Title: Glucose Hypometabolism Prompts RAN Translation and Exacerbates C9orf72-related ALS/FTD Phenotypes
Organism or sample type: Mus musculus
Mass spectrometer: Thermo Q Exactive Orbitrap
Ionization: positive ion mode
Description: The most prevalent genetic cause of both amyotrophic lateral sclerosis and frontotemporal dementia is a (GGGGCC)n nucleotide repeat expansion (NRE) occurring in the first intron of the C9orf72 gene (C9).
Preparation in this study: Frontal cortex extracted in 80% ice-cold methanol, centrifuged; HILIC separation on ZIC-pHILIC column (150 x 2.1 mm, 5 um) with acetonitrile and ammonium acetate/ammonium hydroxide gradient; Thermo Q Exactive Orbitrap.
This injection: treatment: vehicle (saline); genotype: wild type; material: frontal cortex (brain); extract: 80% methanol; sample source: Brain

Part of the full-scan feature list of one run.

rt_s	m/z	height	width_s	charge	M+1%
488	560.226	5.9e4	8	-	-
488	553.263	5.7e4	7	-	-
488	74.778	4.6e4	12	-	-
488	240.108	4.2e4	19	-	-
488	120.101	2.7e4	7	-	-
490	322.053	2.3e5	17	1	12
490	137.070	2.0e5	23	-	-
490	278.132	1.8e5	12	-	-
490	334.159	1.6e5	10	1	19
490	116.063	1.5e5	12	-	-
490	271.052	1.5e5	19	-	-
490	347.106	1.0e5	16	-	-
490	116.079	8.7e4	8	-	-
490	239.086	7.9e4	13	-	-
490	289.135	7.7e4	11	-	-
490	342.151	7.4e4	11	-	-
490	436.162	4.6e4	6	-	-
490	488.222	4.3e4	8	-	-
490	277.148	3.8e4	13	-	-
490	224.185	3.1e4	16	-	-
490	153.040	3.0e4	10	-	-
490	589.170	2.9e4	10	-	-
490	153.053	2.9e4	8	-	-
491	113.071	2.5e5	21	-	-
491	688.153	1.9e5	13	1	25
491	158.092	1.7e5	11	-	-
491	328.061	9.5e4	14	-	-
491	299.103	8.1e4	6	-	-
491	335.188	5.9e4	11	-	-
491	134.081	5.2e4	18	-	-
491	321.099	3.8e4	6	-	-
491	261.067	3.5e4	7	-	-
491	106.049	2.6e4	51	-	-
491	354.283	2.5e4	13	-	-
492	329.128	1.4e5	15	-	-
492	242.149	1.0e5	12	-	-
492	257.052	5.7e4	8	-	-
492	536.163	5.0e4	17	-	-
492	393.167	4.5e4	8	-	-
492	126.102	4.1e4	25	-	-
492	110.060	4.0e4	23	-	-
492	170.084	3.7e4	10	-	-
492	710.134	3.6e4	8	-	-
492	307.146	3.6e4	10	-	-
492	201.086	2.9e4	12	-	-
492	211.107	2.9e4	6	-	-
492	202.070	2.9e4	7	-	-
492	232.167	2.9e4	8	-	-
492	161.070	2.7e4	11	-	-
492	188.127	2.7e4	8	-	-
493	206.077	2.1e5	143	1	7
493	182.084	1.1e5	13	-	-
493	184.096	7.0e4	23	-	-
493	184.060	3.9e4	13	-	-
493	134.059	3.7e4	17	-	-
493	242.052	3.6e4	19	-	-
493	99.091	3.0e4	16	-	-
495	186.073	2.4e5	15	-	-
495	106.045	4.0e4	18	-	-
495	135.055	3.9e4	16	-	-
495	96.063	2.7e4	13	-	-
495	149.059	2.5e4	9	-	-
495	100.039	2.5e4	11	-	-
495	224.127	2.5e4	12	-	-
496	359.102	1.3e5	15	-	-
496	171.089	6.3e4	19	-	-
496	385.218	5.1e4	15	-	-
496	161.117	3.2e4	8	-	-
496	112.039	3.0e4	16	-	-
496	311.178	2.8e4	21	-	-
496	329.004	2.5e4	10	-	-
496	131.089	2.5e4	7	-	-
497	165.050	3.7e5	157	-	-
497	204.994	1.1e5	106	-	-
497	161.091	6.6e4	12	-	-
497	274.091	4.7e4	11	-	-
497	263.060	3.1e4	7	-	-
498	147.117	2.2e5	15	-	-
498	324.128	8.7e4	12	-	-
498	346.109	6.1e4	10	-	-
498	292.101	4.3e4	11	-	-
498	146.018	4.2e4	11	-	-
498	493.231	3.6e4	11	-	-
498	156.057	2.6e4	12	-	-
499	167.048	5.7e4	112	-	-
499	104.134	4.6e4	15	-	-
499	104.084	3.4e4	7	-	-
501	174.013	1.4e5	13	-	-
501	200.022	1.3e5	120	-	-
501	104.115	1.2e5	11	-	-
501	140.001	1.2e5	79	-	-
501	215.063	9.2e4	12	-	-
501	109.076	6.0e4	29	-	-
501	226.090	4.8e4	16	-	-
501	166.051	4.6e4	31	-	-
501	254.652	3.7e4	15	-	-
501	183.061	3.3e4	10	-	-
501	192.073	2.8e4	8	-	-
501	84.057	2.7e4	15	-	-
502	146.165	1.6e5	50	-	-
502	325.037	1.0e5	8	-	-
502	215.039	6.8e4	11	-	-
502	250.050	6.2e4	7	-	-
502	515.213	4.8e4	10	-	-
502	211.104	4.1e4	7	-	-
502	195.995	3.8e4	5	-	-
502	104.129	3.5e4	7	-	-
502	132.065	3.5e4	17	-	-
502	104.125	3.1e4	6	-	-
502	684.199	2.5e4	10	-	-
503	349.167	5.2e5	12	-	-
503	234.076	3.4e5	25	-	-
503	141.065	3.4e5	12	1	7
503	189.123	3.1e5	10	-	-
503	178.106	1.7e5	8	-	-
503	310.175	1.5e5	30	-	-
503	175.022	1.3e5	12	-	-
503	369.211	1.2e5	18	1	24
503	156.076	1.1e5	33	-	-
503	179.048	1.0e5	16	-	-
503	387.123	8.7e4	10	-	-
503	247.078	6.2e4	10	-	-
503	269.043	4.7e4	11	-	-
503	405.198	4.2e4	8	-	-
503	97.039	3.7e4	21	-	-
503	393.295	3.7e4	21	-	-
503	256.016	3.5e4	13	-	-
503	136.021	3.4e4	6	-	-
504	343.084	1.6e5	10	-	-
504	197.004	1.2e5	16	-	-
504	227.113	9.1e4	8	-	-
504	215.074	7.7e4	10	-	-
504	216.048	4.2e4	5	-	-
505	146.081	5.1e5	10	-	-
505	84.044	6.0e4	11	-	-
507	162.101	3.5e5	7	-	-
507	321.102	6.8e4	7	-	-
507	190.089	5.5e4	11	-	-
508	184.093	1.6e5	7	-	-
508	144.065	1.6e5	13	-	-
508	175.107	1.3e5	12	-	-
508	274.186	8.0e4	6	-	-
508	227.042	7.0e4	10	-	-
508	103.039	6.5e4	7	-	-
508	219.133	3.6e4	8	-	-
509	357.211	7.0e4	15	-	-
510	147.114	1.3e5	6	-	-
510	217.154	1.1e5	22	-	-
510	172.059	9.0e4	8	-	-
510	104.992	7.9e4	71	-	-
510	308.090	3.4e4	11	-	-
511	212.127	4.6e5	7	-	-
511	74.096	3.3e5	71	-	-
511	322.908	7.8e4	13	-	-
511	233.050	5.6e4	6	-	-
513	128.953	2.2e5	56	-	-
513	222.004	1.2e5	80	-	-
513	79.029	1.2e5	63	-	-
513	262.980	6.9e4	7	-	-
513	144.927	5.4e4	10	-	-
515	243.182	4.1e5	5	-	-
515	245.179	1.2e5	5	-	-
518	166.056	2.8e4	9	-	-
519	124.075	3.3e5	9	-	-
519	147.117	1.8e5	17	-	-
519	225.071	7.9e4	43	-	-
519	133.105	7.6e4	50	-	-
519	443.181	5.6e4	10	-	-
519	670.354	4.8e4	7	2	44
519	308.047	4.1e4	10	-	-
519	280.048	4.0e4	11	-	-
519	343.056	3.8e4	10	-	-
520	157.097	3.3e5	14	1	11
520	226.044	2.6e5	12	1	12
520	144.101	1.4e5	15	-	-
520	162.106	1.2e5	9	-	-
520	261.143	7.5e4	9	-	-
520	536.163	6.0e4	46	-	-
520	180.044	5.2e4	9	-	-
521	123.043	2.5e5	11	-	-
521	155.053	2.4e5	29	-	-
521	147.043	1.5e5	14	1	9
521	107.966	1.0e5	14	-	-
521	118.065	8.8e4	12	-	-
521	149.117	6.7e4	15	-	-
521	166.051	6.3e4	23	-	-
521	179.063	5.5e4	45	-	-
521	225.028	3.2e4	10	-	-
521	242.018	2.9e4	11	-	-
523	227.085	4.1e5	14	-	-
523	119.049	1.3e5	12	-	-
523	153.102	4.8e4	29	-	-
523	311.021	4.7e4	7	-	-
523	684.199	2.8e4	16	-	-
524	144.065	5.1e5	6	-	-
524	105.104	4.0e5	9	-	-
524	194.113	1.1e5	12	-	-
524	183.073	1.0e5	9	-	-
524	223.107	1.0e5	12	-	-
524	148.993	4.8e4	10	-	-
524	243.059	3.9e4	12	-	-
524	127.061	3.7e4	39	-	-
524	137.107	3.2e4	46	-	-
524	161.107	2.7e4	23	-	-
524	212.148	2.6e4	7	-	-
524	295.127	2.5e4	6	-	-
525	146.165	1.5e5	32	-	-
525	150.112	1.1e5	15	-	-
525	145.133	8.7e4	16	-	-
525	129.102	6.8e4	43	-	-
525	164.070	4.9e4	12	-	-
525	201.086	4.5e4	18	-	-
525	205.055	4.1e4	5	-	-
525	405.198	3.7e4	29	-	-
525	88.112	3.6e4	48	-	-
525	274.186	2.6e4	26	-	-
525	161.128	2.5e4	10	-	-
526	241.048	3.0e5	115	1	10
526	143.081	1.4e5	15	-	-
526	244.093	1.4e5	14	-	-
526	244.057	5.1e4	9	-	-
526	156.101	3.1e4	38	-	-
526	248.112	2.5e4	10	-	-
528	144.065	5.0e5	8	1	9
528	116.107	3.8e5	19	1	7
528	357.212	8.2e4	15	-	-
528	246.144	5.8e4	13	-	-
528	120.102	4.7e4	13	-	-
528	112.039	4.7e4	24	-	-
528	157.133	3.6e4	14	-	-
528	183.061	3.3e4	16	-	-
528	152.081	3.2e4	40	-	-
528	415.116	3.0e4	10	-	-
528	229.154	3.0e4	8	-	-
528	315.977	3.0e4	5	-	-
528	431.248	2.9e4	10	-	-
529	134.081	2.7e5	11	-	-
529	123.084	1.9e5	13	-	-
529	115.086	1.3e5	26	-	-
529	226.090	5.7e4	16	-	-
529	125.107	4.8e4	39	-	-
529	257.123	3.3e4	16	-	-
529	333.167	3.1e4	10	-	-
529	70.065	2.9e4	4	-	-
529	208.990	2.8e4	25	-	-
530	180.068	8.7e4	10	-	-
530	352.122	8.5e4	11	-	-
530	133.071	7.7e4	39	-	-
530	334.973	6.4e4	11	-	-
530	170.084	4.9e4	8	-	-
530	170.099	4.7e4	11	-	-
530	143.117	3.0e4	37	-	-
531	112.999	5.2e5	9	-	-
531	209.018	4.4e5	9	-	-
531	100.112	3.4e5	21	-	-
531	154.026	2.6e5	10	-	-
531	162.075	8.5e4	34	-	-
531	417.028	8.0e4	8	-	-
531	164.091	7.6e4	23	-	-
531	172.115	7.4e4	38	-	-
531	97.076	5.3e4	59	-	-
531	439.010	4.8e4	8	-	-
531	160.096	4.7e4	33	-	-
531	204.062	4.5e4	13	-	-
531	291.117	4.4e4	18	-	-
531	272.026	4.2e4	10	-	-
531	184.060	4.1e4	8	-	-
531	395.046	4.0e4	8	-	-
531	153.065	4.0e4	32	-	-
531	374.104	3.9e4	6	-	-
531	96.063	3.4e4	38	-	-
531	227.113	3.2e4	14	-	-
531	313.002	3.0e4	11	-	-
531	412.949	3.0e4	9	-	-
531	247.095	2.7e4	30	-	-
531	140.037	2.7e4	10	-	-
531	272.998	2.5e4	8	-	-
533	121.039	3.4e5	9	1	6
533	231.000	3.4e5	13	-	-
533	198.112	1.4e5	41	-	-
533	180.076	1.1e5	10	-	-
533	204.122	8.9e4	40	-	-
533	213.122	8.3e4	25	-	-
533	171.089	8.3e4	13	-	-
533	180.101	8.3e4	33	-	-
533	312.991	7.2e4	10	-	-
533	224.112	6.6e4	15	-	-
533	246.973	6.1e4	10	-	-
533	245.089	5.9e4	6	-	-
533	87.044	5.4e4	23	-	-
533	286.995	5.0e4	10	-	-
533	291.009	4.8e4	10	-	-
533	117.065	3.9e4	33	-	-
533	184.071	3.8e4	11	-	-
533	610.181	3.8e4	10	-	-
533	107.049	3.6e4	18	-	-
533	241.997	3.4e4	6	-	-
533	188.127	3.3e4	25	-	-
533	162.008	3.1e4	30	-	-
533	265.013	3.0e4	6	-	-
533	146.092	2.9e4	30	-	-
533	140.081	2.7e4	34	-	-
533	266.145	2.7e4	8	-	-
533	420.104	2.6e4	6	-	-
533	193.143	2.5e4	34	-	-
534	100.075	1.5e5	46	-	-
534	163.082	1.0e5	13	-	-
534	294.143	9.8e4	13	-	-
534	140.047	9.6e4	11	-	-
534	141.102	5.3e4	32	-	-
534	127.122	4.1e4	15	-	-
534	239.138	3.2e4	30	-	-
534	97.039	2.9e4	39	-	-
534	176.104	2.8e4	13	-	-
534	117.073	2.6e4	35	-	-
535	201.038	6.8e4	14	-	-
535	155.117	5.0e4	38	-	-
535	213.063	4.7e4	13	-	-
535	103.050	4.6e4	13	-	-
535	178.107	3.1e4	18	-	-
535	182.091	2.8e4	23	-	-
535	79.989	2.7e4	32	-	-
535	101.115	2.7e4	15	-	-
536	197.089	3.7e5	11	1	9
536	112.075	8.2e4	20	-	-
536	277.088	7.4e4	10	-	-
536	137.065	3.9e4	39	-	-
536	128.081	3.7e4	35	-	-
536	269.106	3.6e4	23	-	-
538	247.165	5.0e5	51	-	-
538	218.113	1.1e5	14	-	-
538	340.196	1.0e5	11	-	-
538	406.130	9.4e4	14	-	-
538	122.060	9.0e4	19	-	-
538	177.086	6.1e4	11	-	-
538	231.133	4.5e4	21	-	-
538	86.099	4.4e4	15	-	-
538	277.120	3.8e4	9	-	-
538	126.066	3.3e4	38	-	-
538	384.148	2.9e4	13	-	-
538	119.060	2.6e4	37	-	-
538	170.081	2.6e4	30	-	-
538	219.071	2.6e4	10	-	-
538	134.071	2.6e4	37	-	-
539	176.127	4.8e5	11	1	8
539	125.070	2.3e5	44	-	-
539	185.114	5.8e4	40	-	-
539	131.117	5.3e4	37	-	-
539	168.065	4.3e4	34	-	-
539	187.107	3.6e4	33	-	-
539	252.206	3.5e4	29	-	-
539	185.021	2.9e4	25	-	-
540	268.103	2.8e5	27	-	-
540	102.055	9.5e4	43	-	-
540	148.060	5.6e4	42	-	-
540	123.091	5.4e4	39	-	-
540	99.055	5.2e4	39	-	-
540	338.181	4.5e4	14	-	-
540	162.088	4.5e4	24	-	-
540	86.093	4.1e4	15	-	-
540	241.128	3.8e4	13	-	-
540	174.112	3.6e4	19	-	-
540	210.088	3.3e4	9	-	-
540	393.296	2.9e4	28	-	-
540	180.086	2.6e4	10	-	-
540	143.125	2.5e4	37	-	-
541	213.097	4.0e5	17	1	7
541	112.086	3.5e5	35	1	6
541	205.067	2.2e5	10	-	-
541	163.053	1.8e5	34	-	-
541	103.086	1.4e5	39	-	-
541	160.071	8.3e4	9	-	-
541	235.912	5.5e4	30	-	-
541	169.096	4.6e4	37	-	-
541	441.153	4.4e4	11	-	-
541	120.055	3.7e4	35	-	-
541	271.073	3.7e4	34	-	-
541	130.122	3.3e4	33	-	-
541	156.065	2.9e4	15	-	-
543	203.102	5.0e5	11	-	-
543	207.123	1.5e5	39	-	-
543	190.107	8.0e4	33	-	-
543	113.071	7.1e4	44	-	-
543	235.128	5.2e4	10	-	-
543	270.147	3.7e4	29	-	-
543	216.133	3.3e4	10	-	-
543	172.132	3.0e4	33	-	-
543	173.078	3.0e4	29	-	-
543	121.064	2.9e4	24	-	-
543	189.123	2.8e4	27	-	-
544	147.076	2.0e5	28	-	-
544	170.969	1.9e5	11	-	-
544	194.102	1.5e5	9	-	-
544	174.033	1.4e5	23	-	-
544	120.065	1.0e5	32	-	-
544	596.214	9.5e4	9	1	27
544	211.996	6.0e4	14	-	-
544	191.102	4.5e4	10	-	-
544	204.098	4.1e4	11	-	-
544	282.082	4.0e4	9	-	-
